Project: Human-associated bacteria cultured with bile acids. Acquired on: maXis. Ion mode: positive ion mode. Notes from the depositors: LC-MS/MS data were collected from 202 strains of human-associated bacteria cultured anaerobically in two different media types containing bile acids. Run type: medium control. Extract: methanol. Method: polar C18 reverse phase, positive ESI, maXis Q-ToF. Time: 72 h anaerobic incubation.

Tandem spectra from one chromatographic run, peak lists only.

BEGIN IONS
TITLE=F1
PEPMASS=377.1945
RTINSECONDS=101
86.099 9
116.072 11
150.092 10
180.102 14
198.111 19
215.140 8
216.123 100
217.126 9
293.149 35
341.169 39
END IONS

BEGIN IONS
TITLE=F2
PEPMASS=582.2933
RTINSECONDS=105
129.102 100
139.073 12
187.107 39
215.138 38
240.136 27
244.131 13
268.132 19
351.161 13
357.176 47
454.232 58
END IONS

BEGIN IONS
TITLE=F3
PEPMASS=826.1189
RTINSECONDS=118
188.071 28
189.074 4
205.098 12
206.099 1
207.104 1
477.991 1
540.006 3
622.029 100
623.029 10
624.033 1
END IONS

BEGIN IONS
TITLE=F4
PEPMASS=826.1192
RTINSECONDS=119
146.060 3
188.070 40
189.074 4
205.096 13
206.102 1
540.010 2
622.029 100
623.031 13
624.039 1
END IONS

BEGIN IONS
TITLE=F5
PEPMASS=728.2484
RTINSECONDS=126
147.076 100
259.094 23
262.101 32
331.155 26
557.234 37
582.315 25
613.255 25
670.752 23
679.258 29
679.762 29
END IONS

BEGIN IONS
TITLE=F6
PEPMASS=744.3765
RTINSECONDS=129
192.106 24
215.136 25
508.164 20
660.310 21
660.347 27
673.331 41
690.345 100
691.355 31
726.364 26
744.368 49
END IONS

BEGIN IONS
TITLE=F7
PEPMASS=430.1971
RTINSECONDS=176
84.045 14
86.098 17
287.154 10
310.161 21
310.661 14
380.663 100
381.169 34
381.668 11
407.192 14
430.199 25
END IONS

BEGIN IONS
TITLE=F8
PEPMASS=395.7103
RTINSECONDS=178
86.098 58
120.081 78
136.075 100
155.081 49
217.130 38
229.151 38
233.128 45
245.126 59
261.127 57
290.149 44
END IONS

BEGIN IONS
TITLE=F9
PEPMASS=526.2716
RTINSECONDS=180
216.124 12
229.154 100
245.131 20
313.154 11
341.150 22
343.166 21
361.175 12
371.161 35
383.227 14
399.204 14
END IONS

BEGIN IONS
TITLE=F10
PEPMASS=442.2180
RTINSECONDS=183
116.070 22
120.080 84
162.092 100
163.091 31
211.141 19
229.156 27
279.169 19
321.182 29
366.179 18
433.192 22
END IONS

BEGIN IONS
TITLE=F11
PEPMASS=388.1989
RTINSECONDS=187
120.080 56
166.085 27
171.150 100
177.101 30
197.128 32
320.140 31
346.677 34
368.670 80
369.169 33
384.666 55
END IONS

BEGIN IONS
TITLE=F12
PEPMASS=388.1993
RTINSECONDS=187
120.084 78
129.067 79
171.150 77
217.132 56
297.142 67
320.143 43
346.171 62
368.669 100
369.166 95
384.662 66
END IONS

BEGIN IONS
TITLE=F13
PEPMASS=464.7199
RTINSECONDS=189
86.094 10
129.102 18
308.087 10
336.146 9
358.143 17
358.665 10
407.181 10
407.675 100
408.180 61
408.670 11
END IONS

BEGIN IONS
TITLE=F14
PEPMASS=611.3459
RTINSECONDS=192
86.098 21
169.133 9
201.123 13
245.113 100
246.113 19
296.197 24
342.180 10
355.160 9
395.268 12
583.327 17
END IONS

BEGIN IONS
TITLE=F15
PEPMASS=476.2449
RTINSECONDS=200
108.090 68
114.069 75
123.082 65
159.116 70
183.111 100
199.108 70
199.988 74
229.077 68
261.166 90
463.133 75
END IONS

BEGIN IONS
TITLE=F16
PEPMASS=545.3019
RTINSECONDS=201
155.081 27
173.129 65
183.147 18
201.123 79
229.156 100
245.128 25
286.177 20
300.194 37
383.229 56
530.295 21
END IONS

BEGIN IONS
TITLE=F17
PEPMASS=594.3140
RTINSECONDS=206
86.096 13
213.163 13
245.114 100
246.112 22
342.179 36
427.267 15
455.264 24
497.278 13
555.328 11
583.333 36
END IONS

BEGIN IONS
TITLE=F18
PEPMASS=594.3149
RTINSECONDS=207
120.082 14
227.107 18
239.042 11
243.152 12
245.113 100
314.187 11
342.181 40
455.261 22
583.320 21
584.324 28
END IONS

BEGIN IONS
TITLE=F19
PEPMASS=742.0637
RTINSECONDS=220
183.112 15
200.140 100
228.135 17
344.183 15
474.743 11
666.022 50
666.350 33
666.688 18
667.016 13
668.362 19
END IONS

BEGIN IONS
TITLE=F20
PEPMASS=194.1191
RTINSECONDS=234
94.070 6
98.061 19
105.048 9
105.073 11
107.051 25
127.059 9
135.045 100
136.046 18
163.129 7
171.948 7
END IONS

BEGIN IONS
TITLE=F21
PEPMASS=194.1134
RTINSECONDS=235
91.060 9
101.951 8
107.050 52
107.963 6
108.052 6
119.084 8
124.073 6
135.043 100
136.044 19
151.982 6
END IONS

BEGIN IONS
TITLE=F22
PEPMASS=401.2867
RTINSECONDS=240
110.070 6
115.958 12
188.920 7
202.979 9
222.125 6
251.133 7
276.175 6
288.912 7
347.018 6
401.285 100
END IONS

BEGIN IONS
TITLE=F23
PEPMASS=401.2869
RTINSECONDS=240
83.051 6
84.959 8
99.045 6
115.958 20
117.958 5
244.991 5
284.007 8
288.098 8
358.246 6
401.288 100
END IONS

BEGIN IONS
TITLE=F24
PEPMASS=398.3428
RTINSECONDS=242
79.056 6
99.991 10
115.960 11
133.972 7
150.011 7
171.078 8
212.851 7
213.153 12
229.922 7
398.340 100
END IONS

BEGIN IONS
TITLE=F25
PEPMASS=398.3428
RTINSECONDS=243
110.072 6
115.961 7
133.970 7
185.976 10
205.048 8
257.156 7
271.100 9
289.946 8
308.891 8
398.345 100
END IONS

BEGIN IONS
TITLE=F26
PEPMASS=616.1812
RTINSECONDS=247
129.100 20
329.959 21
393.976 18
477.983 28
540.012 40
544.154 19
557.165 42
558.180 29
614.171 18
616.176 100
END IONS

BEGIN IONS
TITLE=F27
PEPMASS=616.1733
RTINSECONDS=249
289.942 18
393.966 22
432.279 15
433.977 23
477.983 66
538.241 18
540.006 64
557.168 52
563.271 15
616.180 100
END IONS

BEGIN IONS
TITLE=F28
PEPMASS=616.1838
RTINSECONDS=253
123.993 25
247.932 26
373.968 26
416.961 34
477.998 53
540.011 40
541.749 25
557.167 100
558.168 33
614.184 26
END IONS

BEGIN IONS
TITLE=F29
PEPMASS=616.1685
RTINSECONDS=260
269.124 11
331.958 19
455.985 17
477.984 18
498.162 19
540.004 41
557.167 69
558.133 12
558.170 29
616.177 100
END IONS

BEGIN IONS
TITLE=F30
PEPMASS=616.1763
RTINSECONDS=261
326.169 15
393.966 24
455.985 40
477.987 17
478.968 18
540.008 66
555.169 18
557.161 86
558.167 15
616.181 100
END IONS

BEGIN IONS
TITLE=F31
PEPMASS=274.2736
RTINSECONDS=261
88.074 9
154.945 10
158.934 12
174.105 10
212.238 12
213.119 14
237.077 9
256.277 10
270.128 10
274.277 100
END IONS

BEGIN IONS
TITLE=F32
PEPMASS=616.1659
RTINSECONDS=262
247.110 19
327.961 22
399.153 19
455.988 30
475.998 22
477.985 27
540.009 38
557.160 100
558.019 22
558.159 47
END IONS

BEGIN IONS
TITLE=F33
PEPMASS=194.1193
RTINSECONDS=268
79.058 10
81.032 7
107.049 100
108.055 10
121.078 8
134.106 8
135.044 76
136.047 38
136.089 7
192.108 8
END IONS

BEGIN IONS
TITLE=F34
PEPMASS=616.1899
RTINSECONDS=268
393.973 48
413.980 24
415.966 20
456.003 22
457.989 24
477.990 45
540.000 65
557.164 100
558.022 27
614.181 25
END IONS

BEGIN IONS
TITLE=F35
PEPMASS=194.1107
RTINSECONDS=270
77.036 6
98.032 6
105.073 6
107.050 32
108.053 8
120.062 10
135.045 100
136.048 7
157.016 6
162.072 8
END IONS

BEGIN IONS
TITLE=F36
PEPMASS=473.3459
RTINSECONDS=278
140.070 13
141.020 8
198.911 11
229.159 9
258.940 10
376.147 10
377.055 11
383.898 8
433.021 8
473.344 100
END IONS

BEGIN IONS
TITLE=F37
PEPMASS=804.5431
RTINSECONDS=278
157.086 13
263.139 13
326.177 15
455.022 17
460.741 13
486.807 13
534.273 14
547.581 14
602.317 18
804.532 100
END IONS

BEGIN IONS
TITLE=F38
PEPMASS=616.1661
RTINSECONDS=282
165.026 15
292.927 15
393.970 30
413.982 29
455.982 15
475.994 33
540.002 20
557.165 100
559.154 17
614.180 34
END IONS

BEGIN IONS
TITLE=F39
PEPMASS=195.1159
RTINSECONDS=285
84.962 6
107.050 52
109.929 6
135.044 100
136.044 5
139.980 5
150.059 5
170.915 5
186.033 4
195.115 6
END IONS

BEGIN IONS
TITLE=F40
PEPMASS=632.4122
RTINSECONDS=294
355.263 100
356.266 29
357.270 7
373.274 17
374.274 8
431.276 17
447.241 18
448.242 4
465.251 28
466.258 8
END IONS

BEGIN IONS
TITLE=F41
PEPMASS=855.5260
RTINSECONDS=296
86.097 14
431.283 19
447.246 44
453.260 22
465.249 32
483.257 14
484.269 15
624.376 8
677.882 9
855.531 100
END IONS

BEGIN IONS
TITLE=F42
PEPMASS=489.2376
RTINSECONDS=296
80.949 31
411.219 13
431.275 100
433.239 27
435.244 13
447.239 60
453.256 49
454.264 22
465.252 70
466.289 11
END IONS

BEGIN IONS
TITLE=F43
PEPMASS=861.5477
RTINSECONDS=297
373.269 25
431.278 77
432.275 27
453.262 100
466.250 18
589.226 18
787.907 15
843.518 16
857.525 20
861.560 35
END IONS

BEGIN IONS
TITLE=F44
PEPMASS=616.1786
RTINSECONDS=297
351.971 14
355.261 12
393.208 11
431.293 10
540.001 28
557.164 28
558.012 11
558.161 12
572.144 14
616.176 100
END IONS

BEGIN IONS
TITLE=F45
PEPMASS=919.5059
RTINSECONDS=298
355.260 31
431.271 24
453.258 30
511.217 100
512.223 32
513.210 42
877.527 29
883.521 33
884.522 28
919.497 26
END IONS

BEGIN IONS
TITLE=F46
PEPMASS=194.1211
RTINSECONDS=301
79.055 22
98.061 8
105.047 9
107.049 81
109.048 7
130.011 8
133.103 8
135.045 100
136.048 32
155.998 7
END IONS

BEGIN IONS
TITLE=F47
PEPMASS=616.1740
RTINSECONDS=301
228.149 6
329.975 7
331.950 8
455.993 10
457.267 7
496.001 9
540.003 22
557.167 36
558.163 23
616.177 100
END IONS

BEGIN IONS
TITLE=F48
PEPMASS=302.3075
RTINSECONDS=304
126.093 6
196.890 6
197.112 9
230.867 7
243.062 7
258.284 13
258.958 6
270.884 6
284.298 7
302.305 100
END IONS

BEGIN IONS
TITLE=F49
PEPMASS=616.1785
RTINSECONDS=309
269.997 9
351.969 11
455.982 15
475.995 8
540.015 28
555.167 8
557.169 43
558.160 25
614.169 12
616.175 100
END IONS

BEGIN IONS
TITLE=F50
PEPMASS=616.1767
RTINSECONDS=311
125.991 4
393.965 5
394.847 4
413.980 4
540.011 5
555.173 4
557.163 50
558.169 14
614.177 9
616.177 100
END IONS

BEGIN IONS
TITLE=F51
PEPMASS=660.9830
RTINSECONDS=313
324.036 16
338.911 15
503.228 17
558.160 26
616.179 64
617.180 100
618.182 20
619.157 16
619.205 15
632.174 29
END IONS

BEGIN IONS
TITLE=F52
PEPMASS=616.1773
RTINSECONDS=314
477.994 2
498.153 5
543.145 2
556.179 1
557.163 49
558.166 17
559.174 3
601.146 1
614.185 10
616.178 100
END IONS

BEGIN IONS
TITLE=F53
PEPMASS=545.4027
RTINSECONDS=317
80.947 4
86.060 5
128.954 4
156.998 5
269.109 4
279.149 4
344.931 4
431.280 4
505.198 8
545.403 100
END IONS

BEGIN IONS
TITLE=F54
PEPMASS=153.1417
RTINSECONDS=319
82.068 9
84.962 17
91.052 7
96.080 7
98.083 7
110.017 8
110.061 9
118.924 7
125.105 12
153.139 100
END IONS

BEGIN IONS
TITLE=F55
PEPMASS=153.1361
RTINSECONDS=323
97.085 12
116.991 5
125.109 11
127.085 8
135.034 11
153.138 100
END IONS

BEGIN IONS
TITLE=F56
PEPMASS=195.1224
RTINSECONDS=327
91.053 14
95.060 6
95.078 6
105.052 7
107.049 54
132.964 6
135.044 100
136.048 13
137.044 7
138.078 6
END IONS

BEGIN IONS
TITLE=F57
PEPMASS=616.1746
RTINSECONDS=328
498.150 2
540.008 3
555.166 5
556.165 3
557.162 32
558.165 15
559.169 7
572.150 3
614.182 6
616.177 100
END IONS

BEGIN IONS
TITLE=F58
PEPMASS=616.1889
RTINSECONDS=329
475.993 7
477.986 6
498.151 13
540.007 13
555.168 8
557.163 100
558.168 52
559.171 12
572.150 9
614.181 12
END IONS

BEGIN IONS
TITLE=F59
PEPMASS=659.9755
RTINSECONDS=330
318.868 5
497.904 5
498.153 8
557.164 30
558.167 9
559.161 12
616.175 100
617.180 57
618.188 9
634.190 6
END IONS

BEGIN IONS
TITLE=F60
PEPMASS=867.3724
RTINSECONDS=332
84.045 6
136.083 7
428.764 6
453.111 7
453.166 100
454.167 21
455.171 14
456.188 6
519.729 5
759.271 8
END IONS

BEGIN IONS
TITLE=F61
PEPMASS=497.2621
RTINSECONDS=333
83.062 100
180.069 13
228.943 13
259.067 14
312.025 12
361.176 13
437.192 76
438.189 32
439.203 14
454.278 13
END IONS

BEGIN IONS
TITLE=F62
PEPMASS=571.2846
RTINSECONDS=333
184.113 8
200.954 8
228.910 8
277.071 8
294.880 8
302.905 12
337.032 8
369.873 8
437.190 100
438.201 18
END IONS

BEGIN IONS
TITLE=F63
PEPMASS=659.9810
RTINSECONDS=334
112.060 7
229.102 5
557.156 22
558.165 12
615.167 5
616.175 100
616.453 5
617.176 60
618.180 23
620.193 5
END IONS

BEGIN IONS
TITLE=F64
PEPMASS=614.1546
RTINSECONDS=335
498.157 4
499.172 3
531.388 2
555.163 11
556.172 3
557.163 100
558.164 40
559.162 6
572.153 9
603.142 3
END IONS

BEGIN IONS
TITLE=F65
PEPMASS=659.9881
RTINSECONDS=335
158.962 10
245.119 8
247.063 6
360.194 8
439.194 7
557.168 36
558.169 20
616.178 100
617.182 38
618.189 11
END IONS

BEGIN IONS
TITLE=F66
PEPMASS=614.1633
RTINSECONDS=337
498.145 5
499.156 4
555.169 6
556.162 4
557.166 100
558.165 39
559.166 7
572.149 10
573.153 4
614.170 25
END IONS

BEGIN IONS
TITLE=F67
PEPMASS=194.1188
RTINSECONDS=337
79.053 8
107.049 95
108.090 12
124.089 9
124.111 11
131.955 10
135.044 100
136.045 16
162.910 10
191.990 10
END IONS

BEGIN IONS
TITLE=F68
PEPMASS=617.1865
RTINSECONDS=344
475.990 9
477.989 10
540.006 19
557.164 100
558.013 7
558.167 29
559.172 9
614.172 10
615.186 8
617.179 54
END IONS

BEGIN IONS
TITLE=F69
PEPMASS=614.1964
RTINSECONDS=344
498.151 5
499.145 4
543.155 4
555.177 5
557.165 100
558.162 35
559.163 3
572.155 9
573.155 7
601.153 3
END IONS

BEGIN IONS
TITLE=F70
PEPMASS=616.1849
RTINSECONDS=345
540.005 3
543.142 2
555.173 4
556.171 3
557.163 63
558.165 24
559.166 4
573.154 2
614.180 5
616.177 100
END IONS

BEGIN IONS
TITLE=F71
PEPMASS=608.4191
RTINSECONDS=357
357.278 100
358.283 25
412.269 4
413.238 3
421.281 4
431.249 11
432.249 4
449.257 22
450.267 5
467.269 11
END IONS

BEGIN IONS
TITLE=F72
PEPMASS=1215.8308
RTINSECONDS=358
431.258 6
437.264 18
438.268 2
823.540 100
824.541 42
825.547 12
826.555 3
827.537 3
829.557 27
830.560 7
END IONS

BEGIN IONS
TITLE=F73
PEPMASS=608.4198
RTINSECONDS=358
201.166 5
339.266 5
357.279 100
358.281 41
403.271 9
403.768 6
431.249 13
449.258 27
450.262 8
467.269 17
END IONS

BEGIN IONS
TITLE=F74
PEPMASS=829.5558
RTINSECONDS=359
184.072 9
357.281 4
415.283 7
437.192 32
437.263 100
438.200 5
438.267 26
439.200 4
439.275 5
829.561 5
END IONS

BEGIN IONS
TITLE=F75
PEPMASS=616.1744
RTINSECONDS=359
357.274 3
498.156 5
555.166 5
556.167 2
557.164 61
558.168 22
559.171 5
572.148 3
614.178 11
616.177 100
END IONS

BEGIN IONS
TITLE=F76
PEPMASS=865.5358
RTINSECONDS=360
80.949 5
330.807 4
437.264 30
438.264 7
472.226 4
473.242 100
474.243 40
475.236 33
476.245 15
642.260 4
END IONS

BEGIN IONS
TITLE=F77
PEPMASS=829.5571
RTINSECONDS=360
184.074 28
415.284 7
437.194 11
437.263 100
438.197 4
438.265 16
449.256 3
455.275 4
456.296 3
829.563 8
END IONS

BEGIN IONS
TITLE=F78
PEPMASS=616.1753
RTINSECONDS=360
498.148 5
499.150 2
543.144 2
555.169 4
557.164 55
558.165 25
559.172 4
572.152 2
614.180 6
616.177 100
END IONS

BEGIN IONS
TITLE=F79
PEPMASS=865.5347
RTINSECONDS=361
80.950 8
416.283 3
435.263 4
437.264 19
473.182 4
473.240 100
474.246 16
475.240 24
476.250 3
792.282 3
END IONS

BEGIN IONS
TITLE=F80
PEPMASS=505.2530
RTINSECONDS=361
140.070 14
227.097 9
373.017 12
413.242 12
415.285 9
437.268 100
438.275 34
449.259 32
467.262 13
469.160 10
END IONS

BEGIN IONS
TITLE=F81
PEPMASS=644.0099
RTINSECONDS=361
156.074 12
259.086 14
433.297 17
437.264 100
438.261 22
449.677 17
487.106 12
505.242 30
573.228 27
644.004 22
END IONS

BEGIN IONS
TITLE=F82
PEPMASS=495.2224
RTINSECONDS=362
90.978 11
193.090 12
307.237 10
392.941 9
421.769 10
437.219 11
437.267 100
438.259 16
439.277 12
455.293 9
END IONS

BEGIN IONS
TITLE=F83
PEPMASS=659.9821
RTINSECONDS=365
90.980 3
128.954 6
437.267 2
557.163 20
558.166 13
559.174 5
616.176 100
617.180 50
618.182 12
619.156 3
END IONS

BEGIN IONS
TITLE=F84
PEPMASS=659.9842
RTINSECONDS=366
439.030 3
547.166 3
557.164 25
558.170 11
559.160 5
616.177 100
617.180 61
618.182 8
619.183 7
632.175 3
END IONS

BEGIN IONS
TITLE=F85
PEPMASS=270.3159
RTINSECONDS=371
149.071 8
175.091 9
186.223 14
270.313 100
END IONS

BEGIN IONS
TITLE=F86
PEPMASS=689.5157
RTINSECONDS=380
164.027 5
216.941 7
226.962 6
253.988 5
330.796 5
435.321 6
591.125 5
616.995 5
617.189 5
689.518 100
END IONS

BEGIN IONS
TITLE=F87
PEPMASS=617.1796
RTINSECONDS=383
498.149 9
540.005 13
555.163 5
557.164 100
558.014 5
558.169 38
559.170 7
614.181 12
615.184 6
617.179 72
END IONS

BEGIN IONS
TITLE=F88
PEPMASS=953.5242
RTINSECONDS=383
141.956 7
205.061 10
226.948 7
305.978 9
357.197 7
377.243 9
412.827 7
603.754 10
616.177 100
617.186 31
END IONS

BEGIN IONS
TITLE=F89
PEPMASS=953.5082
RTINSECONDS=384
216.925 10
226.949 22
301.173 8
330.216 8
614.186 13
615.190 9
616.176 100
617.179 54
618.177 10
799.051 8
END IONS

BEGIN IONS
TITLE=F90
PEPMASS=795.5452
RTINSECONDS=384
121.068 16
184.075 49
226.958 19
341.172 14
378.912 16
487.265 13
678.164 36
728.130 22
741.323 13
795.541 100
END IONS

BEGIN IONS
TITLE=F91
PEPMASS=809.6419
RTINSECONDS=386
146.981 15
184.073 100
192.925 5
336.926 7
536.881 6
626.587 11
627.587 9
750.579 9
768.658 5
809.638 6
END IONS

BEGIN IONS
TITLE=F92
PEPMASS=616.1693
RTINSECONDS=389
498.153 3
540.014 1
543.157 1
555.165 4
556.186 2
557.164 47
558.166 18
559.168 4
614.179 6
616.176 100
END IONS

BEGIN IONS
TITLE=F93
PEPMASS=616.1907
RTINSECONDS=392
498.146 7
499.153 2
540.000 2
555.168 7
556.173 4
557.164 100
558.168 42
559.168 6
560.169 2
614.180 15
END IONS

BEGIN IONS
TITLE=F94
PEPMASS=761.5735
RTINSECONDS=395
90.979 4
126.951 4
184.073 22
200.952 4
216.917 4
226.951 8
352.909 7
615.138 4
661.614 4
761.576 100
END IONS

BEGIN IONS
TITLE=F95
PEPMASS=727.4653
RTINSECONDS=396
131.067 60
227.962 44
294.861 46
388.854 100
423.166 52
617.037 41
630.360 43
678.153 79
683.141 69
724.495 41
END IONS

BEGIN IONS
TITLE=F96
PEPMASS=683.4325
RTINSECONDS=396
519.143 9
521.144 34
522.146 12
539.145 10
594.166 29
638.161 11
639.158 9
656.174 19
657.168 18
683.430 100
END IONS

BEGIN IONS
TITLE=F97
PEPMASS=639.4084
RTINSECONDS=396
128.957 6
141.054 4
200.962 5
211.191 5
326.221 5
346.780 4
606.323 5
628.952 5
629.109 4
639.408 100
END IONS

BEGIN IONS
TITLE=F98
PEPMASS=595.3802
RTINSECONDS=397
144.930 5
175.154 5
214.117 8
252.880 8
266.899 6
284.917 5
320.861 11
344.807 6
372.171 6
595.379 100
END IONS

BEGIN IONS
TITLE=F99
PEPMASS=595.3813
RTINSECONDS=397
158.982 7
184.889 11
252.874 6
262.110 6
293.181 7
299.067 7
311.295 6
320.862 8
469.236 8
595.383 100
END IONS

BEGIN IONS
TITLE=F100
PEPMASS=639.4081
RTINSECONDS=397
169.133 6
195.992 5
300.887 5
381.260 5
384.791 5
549.111 4
553.298 6
554.301 5
561.128 6
639.409 100
END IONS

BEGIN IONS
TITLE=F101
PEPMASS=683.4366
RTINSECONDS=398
519.138 20
521.133 100
522.146 38
594.157 60
595.174 31
612.175 25
638.162 35
656.166 73
657.177 27
683.431 59
END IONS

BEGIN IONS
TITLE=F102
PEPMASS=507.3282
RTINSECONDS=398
128.953 16
184.897 11
185.885 9
250.879 10
254.873 10
346.794 9
412.114 11
438.273 10
505.341 10
507.328 100
END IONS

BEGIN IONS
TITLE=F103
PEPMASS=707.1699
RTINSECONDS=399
184.073 39
226.953 26
357.074 30
521.147 30
522.135 27
601.128 19
648.157 19
678.149 42
679.151 52
707.167 100
END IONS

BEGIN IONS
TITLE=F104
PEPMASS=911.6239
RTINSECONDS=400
140.068 19
158.967 19
336.927 16
446.907 18
616.178 20
839.665 18
840.651 22
853.681 21
854.676 22
911.621 100
END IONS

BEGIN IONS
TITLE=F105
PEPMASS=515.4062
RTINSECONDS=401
83.061 100
111.042 8
137.034 8
184.885 10
242.038 9
282.010 10
283.261 10
311.296 8
313.178 9
513.418 12
END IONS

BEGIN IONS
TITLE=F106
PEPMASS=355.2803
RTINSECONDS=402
90.979 12
103.019 10
133.069 13
161.097 13
185.135 13
186.914 12
189.161 13
217.191 11
261.180 13
355.281 100
END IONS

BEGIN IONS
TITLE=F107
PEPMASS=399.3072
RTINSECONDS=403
85.072 6
128.952 6
131.109 6
134.073 9
184.070 16
264.261 7
287.128 6
381.323 8
397.331 7
399.307 100
END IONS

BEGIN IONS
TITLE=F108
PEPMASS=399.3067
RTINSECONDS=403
81.069 7
128.953 6
184.074 13
237.876 6
264.271 19
267.067 6
312.307 7
349.160 6
397.295 6
399.308 100
END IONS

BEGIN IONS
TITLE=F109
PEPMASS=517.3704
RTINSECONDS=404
80.945 7
83.060 51
124.096 8
226.958 9
256.263 13
316.926 8
514.517 10
515.433 9
515.471 10
517.370 100
END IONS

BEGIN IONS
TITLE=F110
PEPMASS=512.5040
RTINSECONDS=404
83.063 5
88.076 5
228.227 6
255.236 6
256.263 100
257.264 34
274.274 13
283.262 73
284.263 29
512.501 58
END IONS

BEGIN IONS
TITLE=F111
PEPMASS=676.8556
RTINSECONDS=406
173.066 10
200.952 100
226.949 12
336.931 14
343.744 7
557.162 11
558.158 7
616.181 28
617.181 18
634.143 12
END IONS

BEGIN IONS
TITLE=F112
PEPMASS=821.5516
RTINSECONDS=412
125.001 4
158.967 4
184.073 100
185.076 17
186.079 4
640.615 3
817.688 4
818.681 4
819.686 2
821.553 12
END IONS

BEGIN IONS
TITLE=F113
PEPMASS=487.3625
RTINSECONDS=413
90.976 11
147.001 12
216.925 21
226.955 12
259.830 13
285.809 10
365.162 14
421.215 10
485.121 11
487.359 100
END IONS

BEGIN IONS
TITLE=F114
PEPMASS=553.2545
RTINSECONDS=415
80.948 6
115.057 3
347.118 3
357.412 4
419.183 7
420.183 4
538.534 5
550.620 12
551.519 3
553.256 100
END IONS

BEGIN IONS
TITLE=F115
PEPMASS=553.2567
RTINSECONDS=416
90.977 16
158.962 16
184.885 19
216.931 9
277.902 8
419.182 10
550.628 33
551.366 8
551.629 13
553.258 100
END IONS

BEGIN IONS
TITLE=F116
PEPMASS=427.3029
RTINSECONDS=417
90.977 70
141.072 16
158.963 60
167.106 9
184.889 15
226.951 21
259.137 8
368.180 15
370.146 11
427.302 100
END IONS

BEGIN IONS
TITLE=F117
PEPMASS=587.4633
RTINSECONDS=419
83.061 100
184.890 6
200.952 6
216.920 5
250.174 4
295.223 4
311.943 4
371.235 4
460.253 5
585.256 4
END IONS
